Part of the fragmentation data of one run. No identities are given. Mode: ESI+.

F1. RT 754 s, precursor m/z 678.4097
Abundant (above 50% of base peak): [234.0915; 246.0919; 248.1062; 302.1545; 316.1693; 333.1603; 347.1758; 618.4119; 648.4101]
Less abundant (15-50%): [149.9975; 218.0609; 291.1135; 334.1691; 620.4133]

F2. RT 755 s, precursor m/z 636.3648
Abundant (above 50% of base peak): [149.9979; 234.0917; 246.0918; 302.1543; 304.1526; 333.1604; 576.3668]
Less abundant (15-50%): [159.9929; 218.0603; 248.1055; 274.1227; 335.1597; 578.3647; 606.3643]

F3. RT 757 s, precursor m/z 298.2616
Abundant (above 50% of base peak): [73.0514; 86.0600; 126.0917; 168.1379; 179.1282]
Less abundant (15-50%): [84.0446; 88.0756; 95.0336; 112.0753; 211.1937; 223.1419; 281.2578; 298.2605]

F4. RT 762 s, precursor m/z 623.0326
Abundant (above 50% of base peak): [324.2259; 540.0069; 623.0309]
Less abundant (15-50%): [207.1589; 251.1729; 331.9543; 351.9592; 393.9701; 413.9780; 415.9732; 455.9876; 475.9943; 477.9902; 558.0176]

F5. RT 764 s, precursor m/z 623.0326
Abundant (above 50% of base peak): [324.2260; 540.0070; 623.0322]
Less abundant (15-50%): [207.1590; 251.1740; 331.9535; 393.9712; 413.9789; 415.9727; 455.9880; 475.9935; 477.9896; 558.0173]
Low abundance (below 15%): [289.9447]

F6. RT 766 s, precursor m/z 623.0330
Abundant (above 50% of base peak): [324.2256; 540.0068; 623.0313]
Less abundant (15-50%): [207.1593; 251.1728; 331.9539; 393.9708; 413.9778; 415.9726; 455.9872; 475.9935; 477.9908; 558.0175]
Low abundance (below 15%): [351.9627]

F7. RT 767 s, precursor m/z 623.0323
Abundant (above 50% of base peak): [324.2255; 540.0064; 623.0314]
Less abundant (15-50%): [207.1596; 251.1735; 331.9545; 393.9716; 413.9765; 415.9722; 455.9887; 475.9933; 477.9898; 558.0172]
Low abundance (below 15%): [351.9597]

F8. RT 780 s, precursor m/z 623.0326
Abundant (above 50% of base peak): [324.2266; 325.2346; 540.0073; 623.0317]
Less abundant (15-50%): [251.1738; 331.9552; 351.9608; 393.9716; 413.9772; 415.9742; 455.9879; 475.9944; 477.9900; 558.0166]

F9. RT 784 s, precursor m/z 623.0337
Abundant (above 50% of base peak): [324.2265; 540.0067; 623.0322]
Less abundant (15-50%): [207.1600; 251.1731; 325.2337; 331.9536; 393.9712; 413.9779; 415.9728; 455.9870; 475.9954; 477.9901; 558.0173]

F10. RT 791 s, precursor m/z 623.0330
Abundant (above 50% of base peak): [324.2261; 393.9712; 540.0063; 623.0308]
Less abundant (15-50%): [251.1735; 272.2458; 331.9532; 351.9603; 413.9787; 415.9736; 455.9883; 475.9951; 477.9908; 558.0178]

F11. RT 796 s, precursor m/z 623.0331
Abundant (above 50% of base peak): [324.2266; 540.0062; 623.0319]
Less abundant (15-50%): [251.1738; 289.9442; 321.2398; 331.9538; 393.9722; 413.9776; 415.9738; 455.9882; 475.9948; 477.9889; 558.0170]

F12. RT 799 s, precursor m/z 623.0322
Abundant (above 50% of base peak): [324.2258; 540.0061; 623.0325]
Less abundant (15-50%): [289.9440; 321.2407; 331.9545; 351.9606; 393.9705; 413.9756; 415.9715; 455.9881; 475.9945; 477.9893; 558.0176]

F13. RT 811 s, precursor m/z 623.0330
Abundant (above 50% of base peak): [540.0063; 623.0320]
Less abundant (15-50%): [324.2259; 331.9552; 393.9691; 413.9783; 415.9730; 455.9865; 475.9942; 477.9905; 558.0167]
Low abundance (below 15%): [251.1737; 349.1423; 351.9604]

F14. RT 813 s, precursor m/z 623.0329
Abundant (above 50% of base peak): [324.2264; 540.0076; 623.0322]
Less abundant (15-50%): [207.1596; 251.1740; 289.9444; 321.2397; 331.9546; 393.9703; 413.9767; 455.9867; 475.9931; 477.9895; 558.0169]

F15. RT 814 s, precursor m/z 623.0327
Abundant (above 50% of base peak): [540.0062; 623.0321]
Less abundant (15-50%): [251.1733; 289.9435; 321.2400; 324.2254; 331.9541; 393.9701; 413.9780; 415.9716; 455.9886; 475.9944; 477.9884; 558.0168]

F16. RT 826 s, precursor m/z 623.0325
Abundant (above 50% of base peak): [540.0071; 623.0319]
Less abundant (15-50%): [251.1745; 324.2272; 331.9539; 393.9707; 413.9778; 415.9722; 455.9873; 475.9961; 477.9895; 558.0164]
Low abundance (below 15%): [289.9421; 351.9598]

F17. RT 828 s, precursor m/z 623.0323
Abundant (above 50% of base peak): [540.0068; 623.0314]
Less abundant (15-50%): [324.2256; 331.9546; 351.9602; 393.9712; 413.9763; 455.9881; 475.9932; 477.9886; 558.0165]
Low abundance (below 15%): [251.1740; 289.9429; 415.9734]

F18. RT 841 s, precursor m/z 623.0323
Abundant (above 50% of base peak): [393.9712; 477.9896; 540.0067; 623.0313]
Less abundant (15-50%): [251.1730; 289.9436; 324.2264; 331.9555; 351.9609; 413.9788; 415.9721; 455.9872; 475.9936; 558.0168]

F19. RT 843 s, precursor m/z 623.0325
Abundant (above 50% of base peak): [540.0060; 623.0301]
Less abundant (15-50%): [324.2262; 331.9543; 393.9702; 413.9768; 415.9720; 455.9884; 475.9942; 477.9903; 558.0166]
Low abundance (below 15%): [251.1735; 289.9430; 351.9595]

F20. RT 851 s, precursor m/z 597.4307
Abundant (above 50% of base peak): [296.1949; 324.2264]
Less abundant (15-50%): [95.0343; 179.1278; 207.1603; 223.1425; 251.1735; 325.2294]
Low abundance (below 15%): [108.0421; 122.0577; 211.1179; 239.1505; 266.1986; 297.1973]

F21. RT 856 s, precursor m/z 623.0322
Abundant (above 50% of base peak): [540.0070; 623.0322]
Less abundant (15-50%): [289.9440; 324.2261; 331.9541; 351.9611; 393.9711; 413.9780; 415.9725; 455.9881; 475.9942; 477.9896; 558.0168]
Low abundance (below 15%): [251.1736]

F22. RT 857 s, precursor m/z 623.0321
Abundant (above 50% of base peak): [540.0073; 623.0309]
Less abundant (15-50%): [324.2261; 331.9542; 351.9599; 393.9716; 413.9770; 415.9735; 455.9878; 475.9936; 477.9900; 558.0185]
Low abundance (below 15%): [269.9374; 289.9455]

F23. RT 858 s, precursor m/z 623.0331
Abundant (above 50% of base peak): [540.0065; 623.0315]
Less abundant (15-50%): [269.9365; 289.9429; 324.2263; 331.9541; 351.9614; 393.9713; 413.9780; 415.9729; 455.9884; 475.9957; 477.9889; 558.0173]

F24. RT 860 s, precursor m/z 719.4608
Abundant (above 50% of base peak): [316.1816; 446.2556; 571.3755]
Less abundant (15-50%): [212.2016; 334.1921; 447.2584]
Low abundance (below 15%): [317.1846; 330.1971; 335.1949; 348.2078; 360.1831; 403.2521; 434.2684; 572.3773]

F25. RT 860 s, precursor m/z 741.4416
Abundant (above 50% of base peak): [356.1739; 741.4416]
Less abundant (15-50%): [338.1636]
Low abundance (below 15%): [168.0573; 188.0480; 212.2012; 283.1212; 357.1773; 395.1859; 413.1955; 443.2445; 486.2466; 555.3062; 668.3894]

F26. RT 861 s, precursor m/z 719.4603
Abundant (above 50% of base peak): [446.2559]
Less abundant (15-50%): [212.2015; 316.1822; 334.1923; 447.2596; 571.3761]
Low abundance (below 15%): [317.1859; 330.1969; 348.2081; 360.1827; 403.2513; 416.2573; 434.2687; 572.3790]

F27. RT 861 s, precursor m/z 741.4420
Abundant (above 50% of base peak): [356.1744; 741.4409]
Less abundant (15-50%): [338.1633]
Low abundance (below 15%): [168.0577; 186.0682; 212.2019; 283.1205; 339.1672; 357.1766; 395.1850; 413.1963; 486.2495; 555.3080; 668.3893]

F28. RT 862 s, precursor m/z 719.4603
Abundant (above 50% of base peak): [446.2560]
Less abundant (15-50%): [212.2013; 316.1813; 334.1926; 447.2589; 571.3757]
Low abundance (below 15%): [290.1905; 317.1856; 330.1973; 348.2057; 360.1823; 403.2502; 434.2687; 572.3796]

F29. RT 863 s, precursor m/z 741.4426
Abundant (above 50% of base peak): [356.1742; 741.4417]
Less abundant (15-50%): [338.1631]
Low abundance (below 15%): [212.2018; 283.1208; 339.1670; 351.1844; 357.1775; 395.1858; 413.1962; 442.2467; 486.2506; 555.3064; 668.3937]

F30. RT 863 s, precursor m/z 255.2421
Abundant (above 50% of base peak): [84.0804; 88.0754; 255.2445]
Less abundant (15-50%): [101.1073; 102.0914]

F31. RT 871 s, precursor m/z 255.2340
Abundant (above 50% of base peak): [81.0696; 83.0852; 84.0812; 88.0764; 93.0697; 95.0852; 102.0910; 135.1171; 139.1121; 219.2106; 237.2230]
Less abundant (15-50%): [69.0698; 153.1278; 163.1486]

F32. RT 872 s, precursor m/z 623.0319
Abundant (above 50% of base peak): [540.0062; 623.0323]
Less abundant (15-50%): [324.2260; 331.9537; 393.9709; 413.9763; 415.9731; 455.9874; 475.9924; 477.9890; 558.0190]
Low abundance (below 15%): [251.1735; 289.9428; 351.9588]

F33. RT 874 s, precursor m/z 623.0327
Abundant (above 50% of base peak): [540.0073; 623.0315]
Less abundant (15-50%): [269.9374; 289.9443; 324.2252; 331.9545; 351.9618; 393.9702; 413.9755; 415.9726; 455.9890; 475.9940; 477.9906; 558.0178]

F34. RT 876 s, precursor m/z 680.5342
Abundant (above 50% of base peak): [353.2662]
Less abundant (15-50%): [350.2583; 350.7603; 354.2696; 515.3958]
Low abundance (below 15%): [231.1431; 351.2612; 515.8976; 516.3992]

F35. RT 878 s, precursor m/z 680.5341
Abundant (above 50% of base peak): [353.2664]
Less abundant (15-50%): [350.2584; 350.7602; 354.2699; 515.3958]
Low abundance (below 15%): [231.1433; 351.2608; 515.8979; 516.3996]

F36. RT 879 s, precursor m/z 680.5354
Abundant (above 50% of base peak): [353.2662]
Less abundant (15-50%): [350.2581; 350.7602; 354.2695; 515.3957; 515.8974]
Low abundance (below 15%): [231.1434; 351.2606; 516.3987]

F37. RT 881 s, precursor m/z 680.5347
Abundant (above 50% of base peak): [353.2662]
Less abundant (15-50%): [350.2581; 350.7601; 354.2699; 515.3953]
Low abundance (below 15%): [231.1431; 351.2616; 515.8970; 516.3987]

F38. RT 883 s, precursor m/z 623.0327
Abundant (above 50% of base peak): [540.0065; 623.0314]
Less abundant (15-50%): [331.9534; 351.9607; 393.9710; 413.9776; 415.9721; 455.9866; 475.9953; 477.9899; 558.0178]
Low abundance (below 15%): [269.9366; 289.9444; 457.9831]

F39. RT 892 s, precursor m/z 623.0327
Abundant (above 50% of base peak): [540.0058; 623.0313]
Less abundant (15-50%): [324.2267; 331.9544; 351.9598; 393.9711; 413.9778; 415.9747; 455.9885; 475.9943; 477.9892; 558.0167]
Low abundance (below 15%): [269.9379; 289.9437]

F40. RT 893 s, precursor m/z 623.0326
Abundant (above 50% of base peak): [393.9713; 477.9893; 540.0072; 623.0317]
Less abundant (15-50%): [269.9356; 289.9436; 324.2260; 331.9560; 351.9592; 413.9781; 415.9731; 455.9881; 475.9939; 558.0169]

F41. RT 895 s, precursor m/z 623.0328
Abundant (above 50% of base peak): [540.0056; 623.0323]
Less abundant (15-50%): [289.9438; 324.2265; 331.9552; 393.9708; 413.9768; 415.9722; 455.9877; 475.9946; 477.9900; 558.0162]
Low abundance (below 15%): [269.9375; 351.9585]

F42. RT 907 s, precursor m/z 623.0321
Abundant (above 50% of base peak): [540.0061; 623.0319]
Less abundant (15-50%): [289.9442; 324.2255; 331.9548; 351.9601; 393.9711; 413.9777; 415.9749; 455.9881; 475.9957; 477.9886; 558.0163]
Low abundance (below 15%): [541.0081]

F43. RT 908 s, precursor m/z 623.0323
Abundant (above 50% of base peak): [540.0063; 623.0314]
Less abundant (15-50%): [251.1734; 324.2249; 331.9551; 351.9597; 393.9711; 413.9777; 415.9741; 455.9872; 475.9945; 477.9900; 558.0170]
Low abundance (below 15%): [207.1595]

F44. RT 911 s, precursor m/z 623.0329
Abundant (above 50% of base peak): [540.0063; 623.0324]
Less abundant (15-50%): [251.1746; 324.2263; 331.9549; 393.9716; 413.9785; 415.9730; 455.9882; 475.9933; 477.9895; 558.0181]
Low abundance (below 15%): [289.9427; 351.9615]

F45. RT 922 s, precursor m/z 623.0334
Abundant (above 50% of base peak): [540.0065; 623.0311]
Less abundant (15-50%): [289.9433; 324.2270; 331.9548; 351.9612; 393.9721; 413.9777; 415.9725; 455.9882; 475.9936; 477.9901; 558.0184]
Low abundance (below 15%): [269.9377]

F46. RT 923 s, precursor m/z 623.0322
Abundant (above 50% of base peak): [540.0070; 623.0319]
Less abundant (15-50%): [289.9417; 324.2267; 331.9550; 351.9598; 393.9721; 413.9779; 415.9726; 455.9879; 475.9942; 477.9901; 558.0178]
Low abundance (below 15%): [125.9921]

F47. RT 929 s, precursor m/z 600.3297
Abundant (above 50% of base peak): [540.3331; 570.3308; 600.3295]
Less abundant (15-50%): [212.2014; 242.0714; 260.0823; 272.2461; 285.1378; 296.1198; 297.1250; 299.1414; 373.2141; 541.3360; 571.3331]

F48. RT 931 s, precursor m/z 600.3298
Abundant (above 50% of base peak): [540.3329; 570.3307; 600.3284]
Less abundant (15-50%): [212.2017; 260.0837; 272.2452; 285.1377; 296.1187; 297.1255; 299.1414; 316.1812; 373.2155; 541.3342; 571.3337]

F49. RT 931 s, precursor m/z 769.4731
Abundant (above 50% of base peak): [769.4718]
Less abundant (15-50%): [338.1626; 356.1741; 384.2057]
Low abundance (below 15%): [168.0581; 212.2010; 240.2316; 357.1781; 366.1940; 367.1969; 385.2086; 395.1839; 486.2492; 696.4198]

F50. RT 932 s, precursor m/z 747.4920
Abundant (above 50% of base peak): [446.2557; 474.2871; 599.4063]
Less abundant (15-50%): [212.2013; 316.1818; 334.1920; 344.2126; 362.2233; 447.2593; 475.2900; 600.4092]
Low abundance (below 15%): [240.2335; 360.1833; 388.2130]

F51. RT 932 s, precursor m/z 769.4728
Abundant (above 50% of base peak): [769.4724]
Less abundant (15-50%): [338.1633; 356.1740; 366.1948; 384.2051]
Low abundance (below 15%): [168.0583; 186.0684; 212.2005; 240.2331; 311.1523; 357.1764; 385.2083; 486.2465; 696.4206]

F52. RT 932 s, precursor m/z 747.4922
Abundant (above 50% of base peak): [446.2555; 474.2869; 599.4063]
Less abundant (15-50%): [212.2012; 240.2325; 316.1819; 334.1924; 344.2136; 362.2232; 447.2579; 475.2909; 600.4106]
Low abundance (below 15%): [360.1819; 388.2143]

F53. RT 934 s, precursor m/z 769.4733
Abundant (above 50% of base peak): [769.4734]
Less abundant (15-50%): [356.1732; 384.2057]
Low abundance (below 15%): [186.0681; 212.2006; 240.2333; 338.1633; 357.1768; 366.1945; 385.2081; 395.1848; 486.2499; 514.2771; 696.4233]

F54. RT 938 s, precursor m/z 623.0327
Abundant (above 50% of base peak): [540.0066; 623.0314]
Less abundant (15-50%): [324.2251; 331.9552; 351.9601; 393.9712; 413.9783; 415.9745; 455.9883; 475.9929; 477.9893; 558.0159]
Low abundance (below 15%): [289.9439; 541.0095]

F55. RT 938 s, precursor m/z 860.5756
Abundant (above 50% of base peak): [316.1812; 571.3760; 587.3709]
Less abundant (15-50%): [212.2009; 334.1918; 487.2834; 588.3735]
Low abundance (below 15%): [228.1956; 232.0878; 314.1650; 317.1867; 332.1751; 403.2519; 572.3796]

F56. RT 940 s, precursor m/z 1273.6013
Abundant (above 50% of base peak): [637.3049]
Less abundant (15-50%): [638.3083; 1273.6005]
Low abundance (below 15%): [581.2427; 582.2459; 639.3116]

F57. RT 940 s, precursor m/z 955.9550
Abundant (above 50% of base peak): [637.3047]
Less abundant (15-50%): [581.2430; 638.3085]
Low abundance (below 15%): [582.2463; 639.3121]

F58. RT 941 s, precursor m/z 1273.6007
Abundant (above 50% of base peak): [637.3057]
Less abundant (15-50%): [638.3091; 1273.6013]
Low abundance (below 15%): [581.2429; 582.2473; 639.3121]

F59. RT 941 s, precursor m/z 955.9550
Abundant (above 50% of base peak): [637.3052]
Less abundant (15-50%): [581.2432; 638.3087]
Low abundance (below 15%): [582.2464; 639.3113]

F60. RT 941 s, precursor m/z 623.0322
Abundant (above 50% of base peak): [540.0057; 623.0311]
Less abundant (15-50%): [331.9536; 393.9709; 413.9777; 415.9739; 455.9870; 475.9943; 477.9907; 558.0178; 621.3094]
Low abundance (below 15%): [269.9372; 289.9435; 351.9604]

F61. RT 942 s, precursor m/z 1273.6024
Abundant (above 50% of base peak): [637.3054]
Less abundant (15-50%): [638.3088; 1273.6021]
Low abundance (below 15%): [581.2432; 582.2466; 639.3119]

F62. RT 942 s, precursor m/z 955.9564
Abundant (above 50% of base peak): [637.3051]
Less abundant (15-50%): [581.2427; 638.3085]
Low abundance (below 15%): [582.2459; 639.3108]

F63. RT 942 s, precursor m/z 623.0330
Abundant (above 50% of base peak): [540.0068; 623.0323]
Less abundant (15-50%): [289.9446; 331.9549; 351.9621; 393.9701; 413.9770; 415.9730; 455.9886; 475.9942; 477.9918; 558.0157; 621.3109]
Low abundance (below 15%): [269.9377]

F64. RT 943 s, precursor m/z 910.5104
Abundant (above 50% of base peak): [244.2151]
Less abundant (15-50%): [157.1462; 227.2123; 274.2132]
Low abundance (below 15%): [86.0601; 114.0911; 158.1496; 189.1365; 201.1600; 214.1800; 245.2181; 581.2411; 637.3055; 910.5134]

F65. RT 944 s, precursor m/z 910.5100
Abundant (above 50% of base peak): [244.2150]
Less abundant (15-50%): [157.1464; 227.2122; 245.2184; 274.2129]
Low abundance (below 15%): [86.0602; 156.1385; 158.1495; 189.1366; 201.1603; 214.1806; 581.2437; 637.3066; 910.5078]

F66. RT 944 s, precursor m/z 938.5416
Abundant (above 50% of base peak): [272.2463]
Less abundant (15-50%): [185.1778; 255.2434; 273.2495; 302.2439]
Low abundance (below 15%): [73.0519; 142.1227; 186.1808; 229.1920; 240.2325; 242.2126; 581.2440; 637.3053; 938.5399]

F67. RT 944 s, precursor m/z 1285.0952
Abundant (above 50% of base peak): [637.3063]
Less abundant (15-50%): [638.3096; 659.2889; 660.2932; 1273.6013; 1274.6035; 1285.0912]
Low abundance (below 15%): [581.2401; 639.3118; 654.3323; 966.4409; 966.9469; 1275.6029]

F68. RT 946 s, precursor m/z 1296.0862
Abundant (above 50% of base peak): [659.2873]
Less abundant (15-50%): [637.3065; 660.2914; 977.4352; 977.9372; 1293.6023; 1296.0853]
Low abundance (below 15%): [638.3091; 661.2943; 974.9546; 975.4573; 978.4410; 1293.0944; 1294.1019]

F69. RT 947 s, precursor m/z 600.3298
Abundant (above 50% of base peak): [540.3334; 570.3317; 600.3285]
Less abundant (15-50%): [260.0831; 272.2465; 284.1312; 285.1389; 296.1197; 297.1259; 299.1419; 329.1177; 373.2163; 541.3373; 571.3340]

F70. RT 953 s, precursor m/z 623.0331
Abundant (above 50% of base peak): [540.0056; 623.0309]
Less abundant (15-50%): [289.9430; 324.2255; 331.9537; 351.9610; 393.9706; 413.9767; 415.9725; 455.9878; 475.9948; 477.9895; 558.0165]
Low abundance (below 15%): [541.0102]

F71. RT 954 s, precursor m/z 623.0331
Abundant (above 50% of base peak): [540.0060; 623.0313]
Less abundant (15-50%): [324.2254; 331.9543; 351.9602; 393.9715; 413.9771; 415.9734; 455.9880; 475.9936; 477.9895; 558.0160]
Low abundance (below 15%): [125.9918; 289.9443]

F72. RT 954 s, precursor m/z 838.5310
Abundant (above 50% of base peak): [838.5296]
Less abundant (15-50%): [356.1741]
Low abundance (below 15%): [212.2016; 255.0900; 283.1211; 326.1763; 328.1427; 397.2016; 425.2312; 443.2430; 583.3382; 652.3950; 680.4256; 765.4771]

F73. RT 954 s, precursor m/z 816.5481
Abundant (above 50% of base peak): [288.1499; 316.1815; 543.3436]
Less abundant (15-50%): [212.2014; 306.1606; 334.1924; 544.3474; 571.3751]
Low abundance (below 15%): [184.1703; 289.1537; 317.1842; 335.1950; 403.2499; 572.3781]

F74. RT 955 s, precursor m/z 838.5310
Abundant (above 50% of base peak): [838.5295]
Less abundant (15-50%): [356.1740; 652.3942]
Low abundance (below 15%): [212.2014; 283.1207; 326.1757; 328.1428; 397.2007; 425.2316; 443.2422; 583.3376; 653.3977; 680.4259; 765.4787]

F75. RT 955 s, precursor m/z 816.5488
Abundant (above 50% of base peak): [288.1498; 316.1813; 543.3438]
Less abundant (15-50%): [212.2010; 334.1920; 544.3467; 571.3751]
Low abundance (below 15%): [184.1698; 289.1533; 306.1605; 317.1846; 385.2393; 403.2500; 572.3786]

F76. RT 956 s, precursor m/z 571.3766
Abundant (above 50% of base peak): [571.3751]
Less abundant (15-50%): [212.2007; 222.1286; 316.1811; 334.1916]
Low abundance (below 15%): [127.1118; 144.1382; 204.1166; 244.2151; 254.1688; 272.1801; 290.1909; 296.1942; 403.2487]

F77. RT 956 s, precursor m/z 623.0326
Abundant (above 50% of base peak): [540.0060; 623.0308]
Less abundant (15-50%): [324.2260; 331.9538; 351.9609; 393.9711; 413.9764; 415.9738; 455.9872; 475.9926; 477.9903; 558.0173]
Low abundance (below 15%): [251.1726; 289.9435]

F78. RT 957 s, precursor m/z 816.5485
Abundant (above 50% of base peak): [288.1499; 316.1813; 543.3444]
Less abundant (15-50%): [212.2011; 334.1920; 544.3475; 571.3757]
Low abundance (below 15%): [184.1696; 289.1534; 306.1608; 317.1847; 385.2394; 403.2502; 572.3786]

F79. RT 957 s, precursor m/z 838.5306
Abundant (above 50% of base peak): [838.5297]
Less abundant (15-50%): [356.1739; 652.3948]
Low abundance (below 15%): [212.2011; 283.1212; 326.1754; 328.1433; 397.2000; 425.2314; 443.2428; 583.3373; 653.3970; 680.4260; 765.4769]

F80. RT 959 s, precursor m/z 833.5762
Abundant (above 50% of base peak): [316.1816; 543.3446]
Less abundant (15-50%): [212.2014; 288.1503; 328.1429; 334.1929; 356.1743; 544.3486; 571.3753; 652.3947]
Low abundance (below 15%): [283.1212; 306.1599; 572.3793; 765.4769]

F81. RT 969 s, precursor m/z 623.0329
Abundant (above 50% of base peak): [540.0067; 623.0309]
Less abundant (15-50%): [331.9555; 393.9718; 413.9760; 415.9728; 455.9890; 475.9936; 477.9902; 558.0170]
Low abundance (below 15%): [125.9917; 269.9377; 289.9445; 351.9613]

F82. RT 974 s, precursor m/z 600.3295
Abundant (above 50% of base peak): [540.3329; 570.3300; 600.3292]
Less abundant (15-50%): [212.2013; 260.0819; 272.2455; 284.1310; 285.1385; 296.1182; 297.1253; 299.1421; 373.2156; 541.3357; 571.3347]

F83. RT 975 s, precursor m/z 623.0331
Abundant (above 50% of base peak): [540.0065; 623.0312]
Less abundant (15-50%): [331.9537; 393.9712; 413.9781; 415.9739; 455.9884; 475.9946; 477.9893; 558.0162]
Low abundance (below 15%): [289.9436; 351.9595; 353.9552; 541.0078]

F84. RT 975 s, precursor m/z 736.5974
Abundant (above 50% of base peak): [381.2981]
Less abundant (15-50%): [378.2897; 382.3012; 557.4423]
Low abundance (below 15%): [378.7915; 379.2922; 557.9436; 558.4448]

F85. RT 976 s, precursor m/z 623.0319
Abundant (above 50% of base peak): [540.0062; 623.0325]
Less abundant (15-50%): [289.9433; 331.9537; 351.9599; 393.9723; 413.9764; 415.9720; 455.9877; 475.9946; 477.9906; 558.0171]
Low abundance (below 15%): [269.9365; 290.9271]

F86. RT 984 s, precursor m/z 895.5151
Abundant (above 50% of base peak): [895.5166]
Low abundance (below 15%): [234.1841; 248.1633; 250.1792; 256.0606; 265.1894; 336.1105; 337.1178; 338.1263; 354.1231; 355.1307; 368.1237; 369.1358; 893.5171]

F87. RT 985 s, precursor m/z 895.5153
Abundant (above 50% of base peak): [895.5146]
Less abundant (15-50%): [336.1107]
Low abundance (below 15%): [198.9912; 234.1844; 248.1620; 250.1778; 256.0609; 265.1891; 324.1210; 337.1191; 338.1272; 354.1229; 368.1240; 893.5163]

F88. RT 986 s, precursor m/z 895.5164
Abundant (above 50% of base peak): [895.5146]
Low abundance (below 15%): [234.1827; 248.1627; 250.1785; 254.0474; 256.0606; 265.1879; 336.1114; 337.1187; 338.1249; 355.1282; 368.1218; 623.3183; 893.5193]

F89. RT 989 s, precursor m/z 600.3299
Abundant (above 50% of base peak): [540.3329; 570.3298; 600.3279]
Less abundant (15-50%): [212.2017; 260.0820; 272.2464; 285.1383; 296.1187; 297.1259; 299.1425; 329.1168; 373.2160; 541.3354; 571.3355]

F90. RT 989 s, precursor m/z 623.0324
Abundant (above 50% of base peak): [540.0066; 623.0311]
Less abundant (15-50%): [289.9431; 324.2263; 331.9537; 351.9610; 393.9713; 413.9780; 415.9719; 455.9884; 475.9947; 477.9898; 558.0168]
Low abundance (below 15%): [269.9378]

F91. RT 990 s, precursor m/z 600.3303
Abundant (above 50% of base peak): [540.3328; 570.3312; 600.3285]
Less abundant (15-50%): [212.2012; 260.0829; 272.2461; 284.1308; 285.1378; 296.1188; 297.1262; 299.1418; 373.2167; 541.3364; 571.3357]

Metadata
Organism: Burkholderia cenocepacia
Instrument: impact II
Genotype: wild type
Medium: M9 minimal medium
Extract: ethyl acetate
Strain: K56-2
Method: positive mode, impact II
Data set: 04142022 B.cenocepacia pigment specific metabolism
